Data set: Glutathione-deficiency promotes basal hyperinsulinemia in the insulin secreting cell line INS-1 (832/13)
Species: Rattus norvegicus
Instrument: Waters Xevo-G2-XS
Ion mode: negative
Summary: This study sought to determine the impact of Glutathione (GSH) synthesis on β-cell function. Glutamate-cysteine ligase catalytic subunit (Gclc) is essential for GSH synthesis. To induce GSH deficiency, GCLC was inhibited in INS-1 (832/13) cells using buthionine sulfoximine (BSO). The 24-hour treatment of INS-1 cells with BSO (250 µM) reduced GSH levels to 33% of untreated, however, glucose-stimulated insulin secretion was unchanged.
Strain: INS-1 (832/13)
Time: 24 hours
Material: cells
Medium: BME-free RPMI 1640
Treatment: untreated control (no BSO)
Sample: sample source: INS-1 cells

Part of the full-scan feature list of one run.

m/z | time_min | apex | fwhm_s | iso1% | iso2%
352.129 | 3.28 | 8.9e4 | 3 | 18 | 3
448.306 | 3.35 | 5.3e5 | 2 | 24 | 3
240.190 | 3.36 | 1.6e5 | 2 | - | -
128.890 | 3.36 | 1.2e5 | 24 | - | -
239.188 | 3.36 | 8.2e4 | 2 | - | -
130.888 | 3.37 | 1.6e5 | 20 | 8 | 34
267.073 | 3.37 | 1.2e5 | 6 | - | -
314.208 | 3.38 | 3.9e5 | 2 | 13 | 1
166.017 | 3.39 | 6.3e5 | 2 | 4 | 3
196.028 | 3.39 | 1.6e5 | 2 | 5 | -
152.001 | 3.39 | 8.0e5 | 2 | - | -
289.151 | 3.39 | 3.6e5 | 2 | - | -
288.146 | 3.39 | 2.3e5 | 2 | - | -
245.060 | 3.39 | 2.2e5 | 2 | 9 | 3
279.101 | 3.39 | 1.2e5 | 2 | - | -
258.922 | 3.41 | 1.4e5 | 4 | - | -
443.254 | 3.43 | 9.4e4 | 3 | 21 | 30
190.037 | 3.53 | 4.8e5 | 24 | 7 | -
252.156 | 3.53 | 8.0e5 | 3 | - | -
251.152 | 3.53 | 3.9e5 | 3 | - | -
134.046 | 3.53 | 1.5e5 | 5 | 4 | -
241.118 | 3.53 | 7.8e4 | 4 | - | -
250.148 | 3.53 | 7.7e4 | 4 | - | -
187.041 | 3.58 | 2.1e5 | 2 | 6 | 4
212.074 | 3.61 | 6.1e5 | 57 | - | -
245.060 | 3.76 | 1.0e5 | 3 | - | -
526.165 | 3.94 | 2.1e5 | 2 | 23 | 6
147.043 | 3.98 | 3.7e5 | 4 | 7 | 1
164.072 | 3.99 | 2.6e6 | 5 | 12 | 1
203.082 | 4.02 | 1.0e6 | 4 | 10 | 1
130.088 | 4.08 | 2.6e6 | 6 | 9 | -
237.056 | 4.24 | 7.3e4 | 3 | 8 | -
130.088 | 4.26 | 2.6e6 | 6 | 10 | 1
283.163 | 4.26 | 1.6e5 | 2 | 11 | 1
299.138 | 4.27 | 2.3e6 | 3 | 12 | 6
637.236 | 4.28 | 1.1e5 | 2 | 23 | 20
214.049 | 4.29 | 1.6e5 | 4 | 7 | 7
566.166 | 4.29 | 8.6e4 | 2 | 19 | 21
228.063 | 4.30 | 4.6e5 | 4 | 7 | 6
218.103 | 4.33 | 1.3e5 | 5 | 9 | 1
424.017 | 4.33 | 8.8e4 | 5 | 11 | 19
324.914 | 4.38 | 8.1e4 | 6 | 6 | 18
338.928 | 4.38 | 7.3e5 | 5 | 5 | 17
436.906 | 4.38 | 5.3e5 | 5 | 6 | 23
142.975 | 4.38 | 2.2e5 | 6 | - | -
240.952 | 4.38 | 1.4e5 | 6 | - | -
156.991 | 4.39 | 1.9e6 | 5 | 3 | 5
882.767 | 4.39 | 1.1e5 | 5 | 14 | 66
980.742 | 4.39 | 7.3e4 | 4 | 16 | 74
352.946 | 4.40 | 2.8e6 | 4 | 6 | 19
450.922 | 4.40 | 2.0e6 | 4 | 6 | 24
646.875 | 4.40 | 8.1e5 | 4 | 9 | 39
254.967 | 4.40 | 8.0e5 | 4 | 5 | 12
548.898 | 4.40 | 7.2e5 | 4 | 8 | 32
744.853 | 4.40 | 3.9e5 | 3 | 10 | 43
632.860 | 4.40 | 3.5e5 | 4 | 9 | 37
534.882 | 4.40 | 2.3e5 | 4 | 8 | 31
730.838 | 4.40 | 1.7e5 | 4 | 11 | 48
842.830 | 4.40 | 1.5e5 | 3 | 14 | 59
828.815 | 4.40 | 8.8e4 | 3 | 15 | 57
451.135 | 4.40 | 8.6e4 | 4 | - | -
246.020 | 4.41 | 1.6e5 | 6 | 7 | 9
148.043 | 4.45 | 2.3e5 | 7 | 4 | 3
335.049 | 4.45 | 1.7e5 | 3 | 9 | 13
317.093 | 4.45 | 7.2e4 | 2 | 11 | -
134.046 | 4.49 | 1.3e5 | 6 | 5 | -
367.106 | 4.57 | 5.8e5 | 2 | 10 | -
366.107 | 4.57 | 1.1e5 | 2 | - | -
271.003 | 4.59 | 9.6e4 | 3 | - | -
451.139 | 4.61 | 1.2e5 | 3 | 16 | 6
126.003 | 4.62 | 1.4e5 | 4 | 2 | 1
79.956 | 4.62 | 1.2e5 | 4 | - | -
125.008 | 4.62 | 8.1e4 | 4 | - | -
124.008 | 4.63 | 2.4e6 | 5 | - | -
286.979 | 4.63 | 1.1e6 | 1 | - | -
288.974 | 4.63 | 1.4e5 | 2 | 5 | 4
383.067 | 4.64 | 1.4e5 | 1 | 4 | -
279.043 | 4.65 | 3.8e5 | 2 | - | -
156.991 | 4.66 | 8.9e4 | 3 | 4 | 7
271.107 | 4.66 | 2.5e6 | 2 | 9 | -
214.049 | 4.66 | 2.6e5 | 2 | 6 | 5
581.178 | 4.66 | 1.3e5 | 1 | 17 | 19
524.119 | 4.66 | 1.0e5 | 2 | 14 | 20
200.033 | 4.66 | 7.7e4 | 3 | - | -
116.071 | 4.67 | 1.5e6 | 3 | 4 | -
255.133 | 4.67 | 8.3e4 | 2 | 10 | -
335.102 | 4.68 | 4.3e5 | 2 | 11 | 6
218.022 | 4.68 | 2.2e5 | 3 | 7 | 6
278.042 | 4.68 | 1.7e5 | 3 | - | -
264.027 | 4.68 | 7.3e4 | 3 | 10 | 9
437.051 | 4.69 | 1.8e5 | 3 | 16 | 13
180.066 | 4.70 | 2.1e6 | 4 | 7 | 1
343.035 | 4.70 | 1.4e5 | 3 | 9 | 9
399.097 | 4.70 | 7.3e5 | 2 | 14 | 6
179.054 | 4.71 | 8.6e4 | 5 | - | -
360.129 | 4.71 | 2.9e5 | 4 | 12 | 2
383.066 | 4.73 | 2.2e5 | 5 | 14 | 5
367.106 | 4.76 | 2.4e6 | 4 | 12 | 2
366.109 | 4.76 | 5.5e5 | 4 | - | -
259.119 | 4.76 | 4.8e5 | 3 | 11 | 1
326.125 | 4.76 | 2.0e5 | 2 | 13 | 2
308.097 | 4.78 | 1.2e5 | 3 | 11 | 3
307.084 | 4.78 | 1.2e5 | 6 | - | -
295.034 | 4.80 | 2.9e5 | 3 | 9 | 6
128.038 | 4.81 | 2.8e6 | 2 | - | -
279.060 | 4.81 | 1.0e6 | 4 | 9 | 1
129.037 | 4.81 | 2.4e5 | 3 | 9 | 1
128.296 | 4.81 | 8.8e4 | 3 | - | -
388.116 | 4.85 | 3.3e5 | 1 | 11 | 2
404.089 | 4.85 | 7.5e4 | 1 | 13 | -
513.147 | 4.86 | 4.3e5 | 5 | 14 | 13
530.239 | 4.86 | 1.8e5 | 2 | 16 | 6
475.192 | 4.88 | 8.9e5 | 3 | 14 | 8
237.078 | 4.89 | 4.0e6 | 3 | - | -
241.961 | 4.89 | 9.5e4 | 3 | - | -
238.100 | 4.89 | 5.6e6 | 2 | - | -
239.236 | 4.89 | 6.6e5 | 3 | - | -
240.231 | 4.89 | 2.0e5 | 3 | - | -
239.378 | 4.89 | 9.2e4 | 2 | - | -
237.447 | 4.90 | 1.7e6 | 4 | - | -
238.246 | 4.90 | 1.3e6 | 3 | - | -
240.092 | 4.90 | 7.5e5 | 2 | 28 | -
240.863 | 4.90 | 8.9e4 | 3 | - | -
237.254 | 4.90 | 5.9e6 | 3 | - | -
530.239 | 4.94 | 1.8e5 | 2 | 16 | 6
237.097 | 4.94 | 5.8e6 | 2 | - | -
497.176 | 4.95 | 4.6e6 | 2 | 38 | 22
497.395 | 4.95 | 5.0e5 | 2 | 17 | 1
757.254 | 4.95 | 2.8e5 | 2 | 23 | 14
1017.337 | 4.95 | 2.4e5 | 2 | 34 | 23
497.685 | 4.95 | 1.5e5 | 2 | - | -
498.503 | 4.95 | 1.1e5 | 1 | - | -
498.790 | 4.95 | 8.2e4 | 1 | - | -
552.222 | 4.95 | 1.9e5 | 1 | 17 | -
579.176 | 4.95 | 1.3e5 | 1 | 16 | 8
322.071 | 4.95 | 1.0e5 | 1 | 7 | -
259.073 | 4.95 | 7.2e4 | 2 | 8 | -
319.094 | 4.96 | 2.2e6 | 2 | 11 | 4
661.181 | 4.96 | 1.2e5 | 2 | 20 | 10
743.183 | 4.96 | 7.2e4 | 2 | 21 | 6
483.099 | 4.96 | 5.5e5 | 2 | 10 | 4
401.095 | 4.96 | 3.8e5 | 2 | 9 | 4
565.105 | 4.97 | 4.8e5 | 2 | 11 | 5
647.107 | 4.97 | 2.6e5 | 3 | 16 | 6
729.110 | 4.97 | 1.7e5 | 3 | 17 | -
127.001 | 4.98 | 1.9e5 | 9 | - | -
811.115 | 4.98 | 1.3e5 | 3 | 21 | 8
724.985 | 4.98 | 1.2e5 | 7 | 13 | 4
893.117 | 4.98 | 9.6e4 | 3 | 22 | 11
209.004 | 4.99 | 1.8e5 | 21 | - | -
888.993 | 4.99 | 1.6e5 | 11 | - | -
358.994 | 4.99 | 9.5e4 | 12 | 8 | 3
141.016 | 5.00 | 2.2e6 | 22 | - | -
1052.998 | 5.01 | 1.5e5 | 18 | 21 | 8
1135.002 | 5.02 | 1.3e5 | 17 | - | -
455.014 | 5.03 | 1.4e6 | 18 | 7 | -
373.011 | 5.03 | 1.3e6 | 19 | 7 | 1
291.007 | 5.03 | 8.0e5 | 20 | 5 | 1
522.999 | 5.03 | 2.3e5 | 16 | 10 | -
440.998 | 5.03 | 1.2e5 | 14 | - | -
537.250 | 5.03 | 7.8e4 | 17 | - | -
223.020 | 5.04 | 1.4e6 | 19 | 5 | -
619.021 | 5.07 | 2.5e6 | 16 | - | -
687.008 | 5.07 | 3.8e5 | 16 | 12 | 4
605.003 | 5.07 | 3.1e5 | 17 | 11 | -
769.011 | 5.07 | 2.0e5 | 16 | - | -
538.019 | 5.07 | 1.7e5 | 17 | - | -
851.015 | 5.07 | 1.6e5 | 15 | 16 | 5
933.019 | 5.07 | 1.3e5 | 16 | 19 | -
619.271 | 5.07 | 9.4e4 | 16 | - | -
1015.023 | 5.07 | 9.3e4 | 16 | 23 | -
1097.026 | 5.07 | 7.2e4 | 15 | 28 | 10
537.015 | 5.09 | 2.0e6 | 17 | - | -
783.027 | 5.11 | 1.4e6 | 15 | - | -
702.026 | 5.11 | 2.8e5 | 16 | - | -
1150.021 | 5.11 | 8.0e4 | 16 | - | -
305.200 | 5.13 | 2.7e5 | 18 | - | -
389.029 | 5.13 | 1.0e5 | 17 | - | -
701.024 | 5.14 | 2.5e6 | 16 | - | -
620.023 | 5.14 | 2.4e5 | 17 | - | -
784.029 | 5.14 | 1.8e5 | 15 | - | -
701.290 | 5.14 | 9.6e4 | 15 | 3 | -
469.528 | 5.14 | 9.2e4 | 16 | - | -
388.028 | 5.15 | 6.4e5 | 17 | - | -
305.340 | 5.15 | 1.2e5 | 18 | - | -
715.041 | 5.17 | 9.8e6 | 15 | - | -
469.030 | 5.17 | 7.9e6 | 17 | 9 | -
634.040 | 5.17 | 1.6e6 | 15 | - | -
798.047 | 5.17 | 9.3e5 | 14 | - | -
469.248 | 5.17 | 4.2e5 | 16 | - | -
963.057 | 5.17 | 1.6e5 | 13 | - | -
633.159 | 5.17 | 1.5e5 | 15 | - | -
633.615 | 5.17 | 1.4e5 | 14 | - | -
551.573 | 5.17 | 1.3e5 | 15 | - | -
715.654 | 5.17 | 1.2e5 | 13 | - | -
797.559 | 5.17 | 8.2e4 | 12 | - | -
865.032 | 5.18 | 9.3e5 | 15 | 16 | 4
306.027 | 5.18 | 3.5e5 | 18 | - | -
703.027 | 5.18 | 7.1e4 | 16 | 13 | -
947.033 | 5.18 | 8.0e5 | 15 | 17 | -
1029.038 | 5.18 | 5.7e5 | 14 | - | -
1111.042 | 5.18 | 4.1e5 | 14 | 22 | -
1127.061 | 5.19 | 9.0e4 | 12 | 18 | -
551.034 | 5.19 | 9.4e6 | 16 | 12 | 2
879.048 | 5.19 | 3.9e6 | 13 | - | -
716.041 | 5.19 | 1.6e6 | 14 | 22 | -
715.310 | 5.19 | 5.6e5 | 14 | 1 | -
551.270 | 5.19 | 5.2e5 | 15 | - | -
387.225 | 5.19 | 4.1e5 | 17 | - | -
635.039 | 5.19 | 2.9e5 | 15 | 12 | 1
387.387 | 5.19 | 1.9e5 | 17 | - | -
469.426 | 5.19 | 1.7e5 | 17 | - | -
633.499 | 5.20 | 2.0e5 | 15 | - | -
799.049 | 5.21 | 2.3e5 | 14 | - | -
1043.053 | 5.21 | 2.2e6 | 12 | 19 | 5
1125.057 | 5.21 | 1.6e6 | 11 | 21 | -
879.345 | 5.21 | 1.7e5 | 12 | - | -
961.363 | 5.21 | 1.4e5 | 10 | - | -
1043.379 | 5.21 | 7.5e4 | 9 | - | -
797.042 | 5.22 | 7.1e6 | 14 | - | -
961.048 | 5.22 | 3.5e6 | 12 | 17 | -
633.287 | 5.22 | 6.6e5 | 14 | - | -
880.050 | 5.22 | 6.5e5 | 13 | 25 | 3
1193.044 | 5.22 | 3.3e5 | 14 | 26 | -
797.327 | 5.22 | 2.8e5 | 13 | - | -
715.531 | 5.22 | 1.8e5 | 15 | - | -
1030.041 | 5.22 | 1.1e5 | 14 | 29 | -
471.033 | 5.22 | 1.1e5 | 16 | - | -
633.036 | 5.23 | 1.1e7 | 15 | - | -
387.026 | 5.23 | 8.6e6 | 17 | - | -
305.023 | 5.23 | 5.5e6 | 18 | - | -
551.462 | 5.23 | 1.9e5 | 16 | - | -
1149.019 | 5.23 | 3.5e5 | 16 | - | -
985.010 | 5.25 | 4.8e5 | 18 | 18 | 5
1067.015 | 5.25 | 4.5e5 | 17 | 20 | -
903.007 | 5.25 | 4.8e5 | 18 | 16 | 5
821.004 | 5.26 | 4.1e5 | 19 | 15 | 4
739.001 | 5.26 | 3.6e5 | 4 | 13 | 4
970.994 | 5.26 | 1.8e5 | 19 | - | -
656.996 | 5.26 | 2.5e5 | 4 | 11 | 5
806.987 | 5.26 | 1.5e5 | 4 | 15 | 5
574.994 | 5.27 | 1.3e5 | 4 | 10 | 10
724.984 | 5.27 | 1.3e5 | 4 | - | -
141.135 | 5.27 | 9.2e4 | 6 | - | -
642.980 | 5.27 | 8.1e4 | 4 | 11 | 5
241.009 | 5.29 | 9.0e4 | 3 | - | -
190.014 | 5.32 | 7.5e4 | 2 | 5 | 4
237.090 | 5.40 | 3.8e5 | 4 | 7 | 3
259.090 | 5.49 | 5.9e5 | 3 | 7 | 1
200.053 | 5.49 | 1.0e5 | 4 | - | -
241.009 | 5.49 | 9.4e4 | 3 | 5 | -
118.049 | 5.50 | 2.9e5 | 3 | 3 | 1
245.044 | 5.53 | 1.4e6 | 2 | 5 | 1
196.028 | 5.56 | 1.6e5 | 4 | 5 | 4
286.061 | 5.56 | 2.1e6 | 4 | 8 | 4
124.007 | 5.56 | 1.1e5 | 4 | 2 | 4
172.035 | 5.58 | 9.2e4 | 3 | 12 | -
367.060 | 5.58 | 9.2e4 | 2 | 10 | 8
195.052 | 5.63 | 1.4e6 | 4 | 5 | 1
216.097 | 5.67 | 9.6e4 | 3 | 8 | -
286.061 | 5.74 | 2.8e6 | 3 | 11 | 5
166.017 | 5.74 | 1.1e6 | 3 | 4 | 3
595.107 | 5.74 | 3.8e5 | 2 | 15 | 9
193.064 | 5.78 | 1.1e5 | 3 | 7 | -
145.062 | 5.84 | 2.8e6 | 5 | 8 | 1
127.051 | 5.84 | 1.2e6 | 3 | - | -
265.083 | 5.84 | 2.9e5 | 2 | 10 | 1
128.036 | 5.84 | 2.8e5 | 3 | 4 | -
237.090 | 5.84 | 2.1e5 | 5 | 7 | 3
109.039 | 5.84 | 1.1e5 | 3 | 5 | 1
313.113 | 5.85 | 2.6e6 | 7 | 10 | 1
299.096 | 5.91 | 1.1e5 | 3 | 9 | 2
154.060 | 5.94 | 9.0e4 | 8 | 6 | -
358.123 | 5.95 | 8.2e4 | 2 | 13 | 3
308.099 | 5.97 | 7.5e4 | 3 | 11 | 3
122.072 | 5.98 | 1.3e5 | 3 | 6 | -
190.071 | 5.98 | 8.4e4 | 5 | 7 | 1
313.113 | 6.01 | 1.4e5 | 2 | 9 | 2
423.166 | 6.01 | 1.2e5 | 3 | 13 | 3
272.086 | 6.02 | 1.1e5 | 3 | 7 | -
402.163 | 6.02 | 8.3e4 | 3 | 12 | -
242.082 | 6.03 | 3.0e6 | 2 | 10 | 1
316.116 | 6.03 | 1.7e6 | 3 | 8 | 1
302.099 | 6.03 | 3.2e5 | 3 | 8 | 2
428.108 | 6.03 | 1.9e5 | 2 | 9 | 2
256.096 | 6.03 | 1.7e5 | 3 | 6 | -
171.006 | 6.03 | 1.1e5 | 3 | 3 | -
361.136 | 6.03 | 9.1e4 | 3 | 10 | 2
78.957 | 6.03 | 7.4e4 | 3 | - | -
280.105 | 6.04 | 8.1e5 | 4 | 9 | -
160.059 | 6.05 | 3.0e5 | 3 | 5 | -
195.050 | 6.05 | 8.4e4 | 4 | 6 | -
419.182 | 6.10 | 8.8e4 | 3 | 14 | 3
270.066 | 6.14 | 1.0e5 | 3 | - | -
179.054 | 6.15 | 2.5e5 | 3 | 5 | 1
237.090 | 6.15 | 8.5e4 | 6 | 8 | -
451.087 | 6.19 | 5.1e5 | 3 | 8 | 2
688.126 | 6.20 | 9.9e4 | 3 | 14 | 4
925.163 | 6.20 | 9.0e4 | 3 | 18 | 6
214.049 | 6.20 | 2.8e6 | 4 | 6 | 1
568.205 | 6.29 | 1.6e5 | 3 | 6 | -
567.200 | 6.29 | 8.2e4 | 3 | - | -
413.169 | 6.31 | 3.5e5 | 3 | - | -
412.165 | 6.31 | 1.8e5 | 3 | - | -
353.149 | 6.31 | 1.7e5 | 3 | 2 | 2
416.144 | 6.31 | 1.6e5 | 3 | - | -
145.061 | 6.31 | 1.6e5 | 7 | - | -
389.126 | 6.31 | 9.7e4 | 3 | - | -
499.217 | 6.31 | 9.5e4 | 3 | - | -
352.144 | 6.31 | 8.9e4 | 3 | - | -
415.142 | 6.31 | 7.9e4 | 4 | - | -
217.082 | 6.31 | 1.2e5 | 7 | 8 | 1
591.247 | 6.31 | 9.1e4 | 4 | 12 | 6
266.087 | 6.32 | 1.5e5 | 4 | 9 | 2
318.076 | 6.36 | 3.2e5 | 2 | 10 | 4
237.090 | 6.36 | 8.7e4 | 14 | 8 | 4
288.091 | 6.36 | 5.5e5 | 2 | - | -
287.094 | 6.36 | 9.8e4 | 2 | - | -
146.046 | 6.37 | 2.9e6 | 4 | 11 | 1
128.034 | 6.37 | 1.9e6 | 3 | 4 | -
315.083 | 6.37 | 2.7e5 | 3 | 13 | -
146.271 | 6.37 | 8.8e4 | 2 | - | -
102.055 | 6.38 | 7.4e5 | 3 | 3 | -
445.157 | 6.39 | 1.0e6 | 2 | 14 | 2
308.103 | 6.39 | 7.9e5 | 2 | 9 | 1
188.058 | 6.39 | 1.9e5 | 2 | 7 | -
563.257 | 6.39 | 8.4e4 | 2 | 22 | 5
264.110 | 6.39 | 8.2e4 | 3 | - | -
307.113 | 6.40 | 1.6e6 | 3 | - | -
187.071 | 6.40 | 5.2e5 | 3 | - | -
399.108 | 6.40 | 1.4e5 | 2 | 12 | -
231.063 | 6.42 | 5.5e5 | 2 | - | -
257.077 | 6.44 | 9.6e4 | 2 | - | -
261.071 | 6.46 | 3.8e5 | 3 | - | -
294.082 | 6.46 | 7.2e4 | 3 | 11 | 2
132.030 | 6.47 | 2.3e6 | 4 | 4 | 1
88.039 | 6.47 | 2.2e5 | 3 | 3 | -
287.049 | 6.47 | 1.6e5 | 3 | 7 | -
531.240 | 6.47 | 1.3e5 | 2 | 20 | 4
562.091 | 6.50 | 4.7e5 | 3 | 17 | 8
243.061 | 6.50 | 1.2e5 | 2 | 9 | -
387.044 | 6.51 | 1.3e5 | 2 | 15 | 3
376.102 | 6.53 | 1.4e6 | 5 | 10 | 2
308.992 | 6.53 | 1.2e5 | 2 | 11 | 5
133.014 | 6.54 | 7.8e5 | 5 | 3 | 1
115.002 | 6.54 | 2.1e5 | 5 | 3 | 1
275.022 | 6.54 | 7.6e4 | 2 | 8 | -
256.060 | 6.57 | 7.6e4 | 3 | 7 | 2
463.174 | 6.63 | 7.7e4 | 2 | 16 | -
308.098 | 6.68 | 1.2e6 | 4 | 9 | 1
290.089 | 6.68 | 1.4e5 | 4 | 11 | 2
146.045 | 6.70 | 9.3e4 | 4 | 5 | 1
132.029 | 6.81 | 1.0e5 | 3 | - | -
294.082 | 6.87 | 2.8e5 | 4 | 9 | 2
412.032 | 6.88 | 8.3e4 | 3 | 10 | 3
346.056 | 6.88 | 3.1e5 | 3 | 8 | 1
463.174 | 6.94 | 3.1e5 | 2 | 14 | 2
440.134 | 6.97 | 8.9e5 | 2 | 18 | 2
477.190 | 6.97 | 9.8e4 | 1 | 15 | -
480.128 | 6.97 | 1.7e5 | 1 | 15 | 5
538.100 | 6.98 | 7.3e4 | 1 | 17 | -
174.937 | 6.99 | 2.0e5 | 3 | - | -
540.054 | 7.00 | 1.4e6 | 3 | 12 | 2
558.065 | 7.00 | 3.9e5 | 2 | 12 | 2
638.021 | 7.00 | 1.3e5 | 2 | 14 | 6
96.960 | 7.00 | 1.7e6 | 4 | - | -
194.926 | 7.00 | 3.4e5 | 3 | 1 | 7
98.956 | 7.00 | 1.1e5 | 3 | - | -
661.091 | 7.01 | 2.5e5 | 2 | 21 | 13
563.122 | 7.01 | 4.1e5 | 3 | 18 | 8
282.030 | 7.02 | 1.4e5 | 3 | 8 | 4
606.080 | 7.04 | 4.9e6 | 6 | 55 | 15
302.534 | 7.04 | 3.2e5 | 3 | 4 | -
606.444 | 7.04 | 1.9e5 | 3 | - | -
806.999 | 7.05 | 8.0e4 | 2 | 18 | 5
606.323 | 7.05 | 1.2e6 | 3 | - | -
402.996 | 7.05 | 1.1e6 | 3 | 7 | 1
300.040 | 7.05 | 8.6e5 | 3 | 8 | 4
684.052 | 7.05 | 3.5e5 | 3 | 17 | 6
606.641 | 7.05 | 2.5e5 | 4 | - | -
628.058 | 7.05 | 2.0e5 | 3 | 11 | 3
607.655 | 7.05 | 1.3e5 | 3 | - | -
607.537 | 7.05 | 1.3e5 | 3 | - | -
607.811 | 7.05 | 1.1e5 | 3 | - | -
503.119 | 7.05 | 1.1e5 | 2 | 16 | 7
238.891 | 7.09 | 1.6e6 | 2 | - | -
420.996 | 7.09 | 1.3e6 | 3 | 7 | 4
323.030 | 7.10 | 1.3e6 | 4 | 9 | 1
647.067 | 7.10 | 8.8e5 | 2 | 14 | 3
382.995 | 7.11 | 7.1e4 | 3 | 12 | -
428.028 | 7.13 | 2.3e5 | 2 | 9 | 2
291.084 | 7.13 | 2.2e5 | 2 | 9 | -
406.092 | 7.13 | 1.2e5 | 2 | 13 | -
420.995 | 7.13 | 3.5e5 | 1 | 7 | -
238.894 | 7.14 | 2.6e6 | 3 | 1 | 2
585.077 | 7.14 | 1.3e5 | 2 | 13 | 3
278.948 | 7.16 | 1.4e5 | 4 | 7 | -
254.914 | 7.16 | 7.5e4 | 8 | - | -
414.846 | 7.16 | 1.8e6 | 3 | 3 | 3
600.313 | 7.16 | 3.9e5 | 2 | 22 | 3
